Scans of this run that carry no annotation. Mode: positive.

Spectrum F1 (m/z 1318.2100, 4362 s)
70-100%: 703.8959 1299.7979 1300.8470 1316.1580
30-70%: 345.2706 523.6641 587.8467 727.4597 900.1346 946.5283 1036.1263 1081.2406 1272.9822 1314.2300

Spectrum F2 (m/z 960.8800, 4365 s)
70-100%: 660.8260 661.8162
30-70%: 604.7740 632.7974 659.8347 943.1001 944.1250
10-30%: 576.7192 603.7758 605.7608 631.7924 633.7874 688.8224 689.8450

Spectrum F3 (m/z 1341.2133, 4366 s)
70-100%: 791.2389
30-70%: 765.0848 1323.4877 1324.7542
10-30%: 766.0515 767.0600 920.1086 1053.4414 1108.1737 1182.7432 1282.4603 1283.5344 1299.2246 1310.4495

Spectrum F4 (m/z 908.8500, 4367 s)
70-100%: 606.7458 607.7592
30-70%: 608.7379 609.7570
10-30%: 579.7496 605.7638 634.7925 635.7815 892.0995
0-10%: 578.6953 580.7570 581.8202 633.7512 891.2659

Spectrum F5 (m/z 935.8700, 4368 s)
70-100%: 607.7740 633.8222 634.8135 635.8168
30-70%: 579.7623 605.7736 606.7861 608.7869 632.7961 636.8286 661.8624 662.8541 919.1702
10-30%: 578.7607

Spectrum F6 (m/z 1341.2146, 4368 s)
70-100%: 737.9663
30-70%: 738.9341 764.9723 978.3853 1323.6318 1324.8115
10-30%: 688.0414 737.0444 753.2983 753.9968 1082.3092 1191.5441 1309.4806 1322.7994

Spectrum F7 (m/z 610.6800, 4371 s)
70-100%: 591.9249
10-30%: 592.9149
0-10%: 355.1107

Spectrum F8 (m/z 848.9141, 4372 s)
70-100%: 832.1316
30-70%: 577.8057 814.1235 831.2876
10-30%: 549.6752 575.7631 796.1909 830.5630
0-10%: 548.7161 576.8351 603.7410 663.8798 773.1696 790.8883

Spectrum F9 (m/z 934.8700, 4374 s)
70-100%: 632.7937 633.7729 634.7678
30-70%: 605.7500 606.7621 607.7677 635.7838 661.8146 918.1049
10-30%: 578.7693 608.7637 631.7885 660.8046 662.8230

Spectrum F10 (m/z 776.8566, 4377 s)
70-100%: 759.8901
0-10%: 195.1746 406.4524 407.4811 591.7537 635.5217 720.8912 732.8613 758.4928 760.7612

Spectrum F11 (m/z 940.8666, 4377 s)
70-100%: 924.1757
30-70%: 589.7733 923.4224
10-30%: 641.8003 657.8136 922.2848
0-10%: 615.8768 617.8231 654.8817 655.8405 656.8198 683.8271 882.3719 883.2676

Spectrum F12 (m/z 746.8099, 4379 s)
70-100%: 184.0731
30-70%: 746.8112
0-10%: 95.0857 97.1013 109.1009 111.1173 123.1164 124.9993 137.1325 326.3392 340.3572 368.3878 605.5466 728.7729

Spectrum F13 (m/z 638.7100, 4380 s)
70-100%: 619.9979
10-30%: 620.9697

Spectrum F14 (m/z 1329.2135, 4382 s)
70-100%: 1311.5967
30-70%: 723.9214 769.0104
10-30%: 637.0049 694.0424 751.7352 752.9069 1047.2311 1052.4929 1210.5172 1269.8059 1302.3363 1310.7336 1312.5812

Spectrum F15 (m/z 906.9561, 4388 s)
70-100%: 605.7429
30-70%: 607.8445 889.1599
10-30%: 577.7347 633.8118 635.8578 663.8586 872.2086 890.2089
0-10%: 521.5950 579.8497 606.6735 661.8093 842.2554

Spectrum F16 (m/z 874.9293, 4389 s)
70-100%: 840.0962
30-70%: 858.0780
10-30%: 575.6942 603.7966 822.1270 857.1584
0-10%: 564.7535 577.7812 590.8201 592.7740 618.8121 638.8790 689.8696 856.3823

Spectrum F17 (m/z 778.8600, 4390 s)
70-100%: 762.0228
30-70%: 761.1356
10-30%: 743.8484
0-10%: 155.1423 372.4586 680.9910 720.8650 723.1785 731.8856 734.9442 735.7848 743.1694 760.1499 762.6879

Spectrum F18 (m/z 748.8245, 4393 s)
70-100%: 730.9961 731.9795
10-30%: 184.1142
0-10%: 566.9006 578.9728 607.7432 688.6848 689.4930 690.9935 705.9570 712.8203 713.9468 730.3824 732.9481

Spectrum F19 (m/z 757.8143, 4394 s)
70-100%: 739.9490
10-30%: 505.6550 519.7369 617.8902 687.9414
0-10%: 281.1859 393.4856 421.6904 463.7077 561.7181 589.8734 631.9466 645.9583 673.9294

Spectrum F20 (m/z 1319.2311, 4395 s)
70-100%: 1162.9059
30-70%: 340.3421 488.8033 754.8029 809.9531 1035.5573 1129.9919 1195.8214 1207.7627 1245.9912 1276.3524 1304.2090 1305.0889 1317.5592

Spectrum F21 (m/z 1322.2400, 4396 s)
70-100%: 1030.8264
30-70%: 863.5734 1009.0907 1068.7980 1112.6033 1147.3311 1173.4199 1174.4098 1196.8142 1303.7000 1319.2125
10-30%: 1164.2235 1225.5399 1291.9066

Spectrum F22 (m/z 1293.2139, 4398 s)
70-100%: 1226.1515 1275.4443
30-70%: 1041.7427 1233.1649
10-30%: 309.6913 361.8187 707.8086 880.1104 924.7871 1023.7936 1165.2527 1202.3535 1238.5334 1265.6490

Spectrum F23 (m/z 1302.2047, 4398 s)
70-100%: 638.1207 638.9352 664.9923 666.9973 737.3645
30-70%: 636.9933 665.9115 667.9711 716.2856 828.7924 1244.6693 1267.2936 1284.6014 1285.7233

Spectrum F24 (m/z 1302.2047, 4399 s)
70-100%: 637.9965 665.0862 665.9408
30-70%: 636.9651 639.0601 667.0965 1284.6329
10-30%: 570.6044 593.5657 929.2957 1138.1040 1202.3508 1215.4849 1242.6448

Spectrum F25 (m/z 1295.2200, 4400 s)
70-100%: 1277.5739
30-70%: 312.2232 631.3780 709.0719 787.4689 949.3826 967.4966 1042.1857 1043.2156 1094.3175 1160.5580
10-30%: 960.4275 1046.0015 1235.3499

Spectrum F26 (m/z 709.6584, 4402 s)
70-100%: 691.3136 692.0198 692.9064
30-70%: 520.8105 579.0681 649.6814 664.7797
10-30%: 521.8758 580.0217 604.9776 609.2195 617.5834 650.4653 651.7363

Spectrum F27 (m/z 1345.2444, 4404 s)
70-100%: 1303.5884 1327.8044
30-70%: 318.7862 857.6936 893.2515 949.9767 1019.1847 1096.7258 1150.9142 1198.2028 1280.8671 1329.0126
10-30%: 737.9167 795.1007

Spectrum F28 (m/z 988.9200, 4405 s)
70-100%: 688.8789
30-70%: 604.7532 687.8965 689.8513 971.1488 972.1493
10-30%: 576.7365 603.7607 605.7533 632.7958 659.8201 660.8385 661.8306 716.9072

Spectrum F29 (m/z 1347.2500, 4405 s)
70-100%: 1329.7657
30-70%: 1258.5795 1273.6836 1328.6051
10-30%: 734.9716 736.9343 763.0474 763.8070 1100.5219 1245.8239 1266.8119 1313.3914 1338.7301 1343.4581

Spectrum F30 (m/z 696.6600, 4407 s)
70-100%: 371.4506
10-30%: 678.9496 679.9031
0-10%: 315.3689 400.4856 549.9136 577.7397 615.9153 638.7505 651.0066 651.8292 661.0574 661.7908 678.0775

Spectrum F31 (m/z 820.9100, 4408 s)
70-100%: 820.9128
30-70%: 563.6319 801.8984
10-30%: 507.5693 535.6005 562.6291 564.6356 591.6636 802.9014
0-10%: 296.3311 506.5661 534.5978 590.6606 592.6668

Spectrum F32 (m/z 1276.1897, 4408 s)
70-100%: 1224.6086 1231.6084 1258.7784 1259.7053
30-70%: 882.4103 1217.8160 1219.1345 1232.7745 1233.7488 1242.5880
10-30%: 611.9293 1241.7020 1260.6058 1267.9252

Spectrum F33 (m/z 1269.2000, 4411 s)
70-100%: 1251.5348
30-70%: 546.5822 622.7843 666.8376 682.7108 692.9377 694.7615 708.8854 1233.5101 1237.3386
10-30%: 665.4777 707.9921 872.8181 898.9049

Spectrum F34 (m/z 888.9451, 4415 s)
70-100%: 872.1997
30-70%: 854.1958 871.3000
10-30%: 604.9526 870.4506
0-10%: 368.6669 606.9138 620.9291 622.8434 776.1240 828.8878 836.2614 843.2670 853.1071

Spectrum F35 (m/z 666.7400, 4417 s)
70-100%: 648.0847
10-30%: 352.6576 649.0864

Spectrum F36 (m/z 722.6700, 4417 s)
70-100%: 705.8278
30-70%: 704.9486
10-30%: 704.1158
0-10%: 372.4160 578.1321 581.8164 596.5398 618.9003 662.1138 662.7814 664.6698 665.9303 676.7930 687.8433

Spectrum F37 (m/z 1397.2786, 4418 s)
70-100%: 1145.0598
30-70%: 793.2478 821.0441 1337.9091 1379.7648
10-30%: 611.9420 764.9785 792.1040 795.1017 822.2290 823.1521 837.0825 1344.6941 1362.1626

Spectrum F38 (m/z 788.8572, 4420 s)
70-100%: 184.0732
30-70%: 788.8588
0-10%: 95.0854 97.1010 109.1013 111.1169 123.1165 124.9994 151.1483 185.0768 284.2938 368.3889 369.3525 770.8185

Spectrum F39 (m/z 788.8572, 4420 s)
70-100%: 771.1345 772.0734
30-70%: 184.1727
10-30%: 552.8795 603.8112 754.0370 770.2499
0-10%: 185.2064 729.1227 730.4055 731.1891 752.2728 753.1724 781.4408

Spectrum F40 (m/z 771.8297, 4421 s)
70-100%: 754.0481
10-30%: 630.8010 715.9363
0-10%: 449.7765 477.7322 491.7826 533.7291 561.7426 575.8184 603.8814 631.9426 673.9150 688.0317 753.2213

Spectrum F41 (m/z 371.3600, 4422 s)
70-100%: 371.3579
30-70%: 195.0358
0-10%: 116.9680 136.1205 148.1202 159.0151 161.1316 162.1358 244.2144 245.2182 268.9504 310.9958 329.0069 353.0416

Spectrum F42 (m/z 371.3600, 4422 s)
70-100%: 245.2974 329.1724
30-70%: 161.1929 162.2092 163.1863 176.2232 230.2878 235.2863 352.7565 354.7429
10-30%: 311.3859

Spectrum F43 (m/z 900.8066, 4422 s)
70-100%: 664.9675
10-30%: 883.1823
0-10%: 577.7762 601.8164 603.8031 666.0743 841.0575 842.2224 843.2192 864.1774 865.2548 869.2256 882.2034 884.1221

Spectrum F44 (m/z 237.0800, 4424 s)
70-100%: 195.0360
30-70%: 116.9680
10-30%: 237.0829
0-10%: 134.9785 152.9890

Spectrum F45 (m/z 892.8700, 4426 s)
70-100%: 201.1271
10-30%: 173.0955 202.1307
0-10%: 108.0173 135.0592 174.0984 219.1363 239.9166 601.6149 616.5236 620.8185 676.8717 725.8865 810.5103

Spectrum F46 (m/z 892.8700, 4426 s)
70-100%: 875.0258 876.1188
30-70%: 201.1568
10-30%: 565.7810 593.9008 619.8981 833.8419 857.2130 858.1494
0-10%: 202.2081 537.7483 563.6809 591.8414 849.2462

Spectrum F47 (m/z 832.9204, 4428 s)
70-100%: 815.1833 816.1676
10-30%: 520.8208 576.8770 590.8701
0-10%: 548.9230

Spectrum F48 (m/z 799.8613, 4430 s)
70-100%: 782.0823
10-30%: 505.7082 547.7568 589.7993 603.8904 618.0051 631.8770 667.9607 668.9670 673.9038 715.9927
0-10%: 645.8809 659.9938 730.0469

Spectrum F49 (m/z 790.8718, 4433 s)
70-100%: 605.7878 774.0795
30-70%: 592.9103 773.1564
10-30%: 534.8282 772.5104
0-10%: 184.2103 535.7776 591.7072 593.8967 730.3374 731.0687 755.1063 756.0161

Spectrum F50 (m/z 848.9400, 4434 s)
70-100%: 848.9451
30-70%: 535.6013 591.6642 829.9313
10-30%: 534.5988 590.6614 592.6677 830.9349
0-10%: 296.3316 297.3350 536.6053 563.6326 577.6489 595.6594

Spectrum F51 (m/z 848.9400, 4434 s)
70-100%: 830.4557
30-70%: 592.1014
10-30%: 535.9937 591.0807
0-10%: 535.0056 564.0831 578.0598 596.0957

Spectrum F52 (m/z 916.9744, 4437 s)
70-100%: 882.1613
30-70%: 900.2083
10-30%: 864.1410 899.2742
0-10%: 538.9057 592.9253 594.8011 604.8495 633.1373 650.9844 843.2023 883.0968 898.1984

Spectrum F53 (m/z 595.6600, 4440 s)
70-100%: 576.9336 577.8577

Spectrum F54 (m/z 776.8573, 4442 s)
70-100%: 760.1069
30-70%: 759.1779
0-10%: 273.2811 301.3418 580.9104 591.6589 594.9253 622.9047 716.3289 718.8644 731.1346 733.4684 758.2445 760.9158

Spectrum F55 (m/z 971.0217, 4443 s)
70-100%: 97.1011 109.1015 123.1165
30-70%: 90.9619 156.1965 163.9660 224.8063 237.0749 288.1043 397.4175 739.3022 768.0605 854.2001 954.0193

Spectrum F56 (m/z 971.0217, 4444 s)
70-100%: 955.2612
30-70%: 954.2925
10-30%: 688.8284 936.3298 937.2739 953.3909
0-10%: 604.8193 620.9467 687.8114 690.1121 911.3954 912.1941 914.1545 955.9396

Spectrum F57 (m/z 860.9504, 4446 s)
70-100%: 844.1436
30-70%: 843.2197
10-30%: 842.1819
0-10%: 523.8252 538.9528 548.7996 566.9683 576.8546 604.9427 608.8163 801.1174 802.2362 825.0941 826.1096

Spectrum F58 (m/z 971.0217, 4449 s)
70-100%: 953.3109 954.2798
10-30%: 687.8900 915.2532 936.2865 952.4766
0-10%: 686.0060 713.9066 911.1696 913.2172 914.2572 925.2726 935.2905 955.2140

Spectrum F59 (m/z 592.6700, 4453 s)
70-100%: 592.6746
0-10%: 338.3775

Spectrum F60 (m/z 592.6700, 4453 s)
70-100%: 592.9428
10-30%: 591.9509

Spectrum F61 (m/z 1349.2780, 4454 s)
70-100%: 1332.7318
30-70%: 1290.8230 1332.0453
10-30%: 688.1682 745.9507 786.8787 982.9869 1076.6500 1248.6379 1277.1118 1292.7657 1306.6145 1316.3195 1333.7097

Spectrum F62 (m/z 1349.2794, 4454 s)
70-100%: 1331.3105
30-70%: 1134.1119 1289.0908 1296.9763 1331.9679
10-30%: 737.2340 742.9655 761.0447 946.8687 1237.6880 1262.3920 1292.8984 1303.5214 1313.7079

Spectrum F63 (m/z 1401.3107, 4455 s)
70-100%: 1262.2444 1384.8759
30-70%: 799.7709 815.1000 816.0383 841.0162 1248.1542 1259.9066 1269.6799 1314.5818 1342.7318 1359.0399 1367.1375 1385.6840

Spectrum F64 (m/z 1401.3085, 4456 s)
70-100%: 1383.8759
30-70%: 1334.4489 1339.7560 1341.6504 1394.3359
10-30%: 609.9861 731.8916 751.9856 764.3683 951.3038 1147.7015 1298.1647 1313.7529 1364.8058

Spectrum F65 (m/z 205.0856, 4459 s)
70-100%: 148.9761
30-70%: 187.1917
10-30%: 109.1405 145.1677 188.1045
0-10%: 56.0616 100.8734 129.1577 133.9982 138.0237 164.1132 165.0057 170.1983 177.8782

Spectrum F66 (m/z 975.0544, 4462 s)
70-100%: 940.3549 958.2847
30-70%: 957.3092
10-30%: 651.7629 675.8312 922.3331
0-10%: 677.8544 703.9197 718.0162 900.3427 920.1343 939.3804 956.1407 966.4143

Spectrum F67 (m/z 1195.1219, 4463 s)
70-100%: 1178.5765 1179.4471
30-70%: 1136.4965
10-30%: 682.8813 716.6488 777.8774 786.4425 1052.9224 1098.0693 1122.4033 1140.3441 1160.5814 1177.7452
0-10%: 484.8737

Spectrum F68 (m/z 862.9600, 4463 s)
70-100%: 862.9683
10-30%: 549.6132 590.6589 605.6774 788.8575 802.8681 843.9421 844.9417
0-10%: 282.3140 296.3299 338.3772 534.5944 548.6175 591.6570

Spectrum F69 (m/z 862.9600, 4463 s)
70-100%: 846.1476
30-70%: 845.2166
10-30%: 803.2029 844.2385
0-10%: 520.8937 534.7958 538.8367 548.9399 562.8916 577.9359 590.9408 606.0036 789.1090 817.1497

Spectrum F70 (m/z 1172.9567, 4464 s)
70-100%: 920.6302
10-30%: 1117.3678 1155.5402
0-10%: 638.8964 667.7069 922.0259 974.1967 1001.8152 1059.3755 1135.0706 1141.3977 1154.6332 1156.6445 1160.6724

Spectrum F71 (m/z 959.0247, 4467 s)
70-100%: 924.2904
30-70%: 942.2629
10-30%: 906.2648 941.2957
0-10%: 538.8615 866.2897 880.2981 885.2933 899.2578 922.3337 923.6105 925.0516 940.3320

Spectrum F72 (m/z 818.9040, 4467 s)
70-100%: 801.1276 802.0905
10-30%: 562.8997 633.8299
0-10%: 184.1608 534.8406 663.6993 758.8695 759.6857 802.8629

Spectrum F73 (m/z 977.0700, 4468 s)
70-100%: 959.3588
10-30%: 941.3395 942.3239 960.3542
0-10%: 917.3654 922.1130 924.3721 928.3141 958.4634

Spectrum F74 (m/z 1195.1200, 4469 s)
70-100%: 1177.5936
30-70%: 1176.8048 1178.4767
10-30%: 1133.4597 1135.3811 1139.1746 1159.3527
0-10%: 576.9004 632.9278 1021.1554 1149.3380 1151.4473 1154.8575 1163.7380

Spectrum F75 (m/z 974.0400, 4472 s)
70-100%: 957.2743
30-70%: 939.2563 956.3007
10-30%: 938.1801 955.3270
0-10%: 650.9435 716.9863 914.2725 915.0623 916.1066 921.3368 927.3010 940.2814 958.0414

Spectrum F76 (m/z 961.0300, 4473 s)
70-100%: 926.2225 944.2720
10-30%: 908.3276 943.4551
0-10%: 539.8604 661.9054 687.9638 705.1089 898.5785 900.7898 924.2977 927.2775 942.4768 945.4657

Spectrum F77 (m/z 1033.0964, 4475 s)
70-100%: 184.0731
0-10%: 126.9613 218.9303 225.9338 244.8956 372.3741 430.2729 433.1631 508.7583 560.5462 611.5452 737.5469 871.0742 906.7811

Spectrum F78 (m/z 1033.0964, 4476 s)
70-100%: 1000.1217 1015.3407
30-70%: 732.0167 1016.2250
10-30%: 580.2987 607.8625 734.0040 945.3284 950.3586 962.5363 980.4576 984.1249 997.3500 998.3573

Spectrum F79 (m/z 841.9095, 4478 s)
70-100%: 824.0685
10-30%: 184.1235 589.8356 631.9435 687.9751 702.0449 771.9962 824.9277
0-10%: 449.5228 477.6685 505.7804 561.7466 603.8101 716.1068

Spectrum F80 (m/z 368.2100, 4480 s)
70-100%: 132.0893
10-30%: 350.3754
0-10%: 159.1738 200.2064 279.3319 285.3403 286.2906 309.2906 310.1891 311.2870 312.3702 322.8319 326.3670 351.4052

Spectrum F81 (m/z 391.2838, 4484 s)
70-100%: 149.0524 279.2473
30-70%: 113.1078
10-30%: 167.0574 261.2654
0-10%: 277.7155 280.1741 333.3210 373.4270 374.2442

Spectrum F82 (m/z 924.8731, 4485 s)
70-100%: 907.2168
30-70%: 906.3086 908.1746
10-30%: 625.6713 651.8436 836.0968 865.0984 866.0411 866.9952 868.2352 881.6394 890.0181 893.1887 895.1354

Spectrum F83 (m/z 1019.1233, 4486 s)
70-100%: 1001.3949
0-10%: 718.1191 778.9434 925.2286 934.1765 959.7635 961.0404 964.1460 970.4623 983.3669 984.4022 1000.5576 1002.2834 1010.5658

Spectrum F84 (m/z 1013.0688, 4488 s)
70-100%: 996.3811
10-30%: 954.3043 958.2000 978.1879 979.2892 995.7238 997.3903
0-10%: 898.3228 928.3435 952.5183 955.3304 956.4441 971.9448 981.7554

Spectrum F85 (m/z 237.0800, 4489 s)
70-100%: 195.0360
30-70%: 116.9680
10-30%: 237.0829
0-10%: 134.9785 152.9891

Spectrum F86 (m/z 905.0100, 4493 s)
70-100%: 905.0118
10-30%: 591.6636 885.9936
0-10%: 356.3864 568.0353 590.6585 592.6694 603.5217 605.5579 647.7188 704.2236 840.1310 843.9275 865.5635

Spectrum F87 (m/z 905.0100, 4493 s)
70-100%: 888.2390
30-70%: 886.3634 887.4579
10-30%: 603.7244 605.8519
0-10%: 577.8214 591.9402 604.7973 647.8876 648.9064 807.1792 844.5687 846.9987 870.2361

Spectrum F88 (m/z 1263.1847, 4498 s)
70-100%: 1246.5166
30-70%: 1245.8646
10-30%: 728.6252 762.0193 1090.4086 1091.4124 1162.6644 1244.8655
0-10%: 547.9545 611.8830 969.9401 1058.9850 1172.2236 1227.4816

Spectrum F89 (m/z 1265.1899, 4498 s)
70-100%: 1248.6169
30-70%: 1247.5455
10-30%: 1205.6420 1246.5605
0-10%: 619.7711 891.2815 893.2251 1038.0300 1040.2433 1065.3184 1092.4452 1098.4646 1174.8826 1206.6503

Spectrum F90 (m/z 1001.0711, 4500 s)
70-100%: 184.0741 538.5884
30-70%: 95.0854 105.0511 261.7506 360.8715 366.3054 385.2137 426.3588 557.6579 619.7652 816.0463 838.9581 918.5333

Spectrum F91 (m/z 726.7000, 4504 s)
70-100%: 609.9642
30-70%: 364.4411 608.9512 708.8782
10-30%: 390.4541 595.0430 595.9347 667.7577 709.8738
0-10%: 581.8567 666.8058 668.8278 683.6113 708.0530

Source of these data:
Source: Homo sapiens
Instrument: LTQ Orbitrap Velos
Material: primary human airway epithelial cells
Method: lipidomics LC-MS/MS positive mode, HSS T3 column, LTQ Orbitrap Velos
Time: 0 h
Treatment: icMERS-CoV infection
Project: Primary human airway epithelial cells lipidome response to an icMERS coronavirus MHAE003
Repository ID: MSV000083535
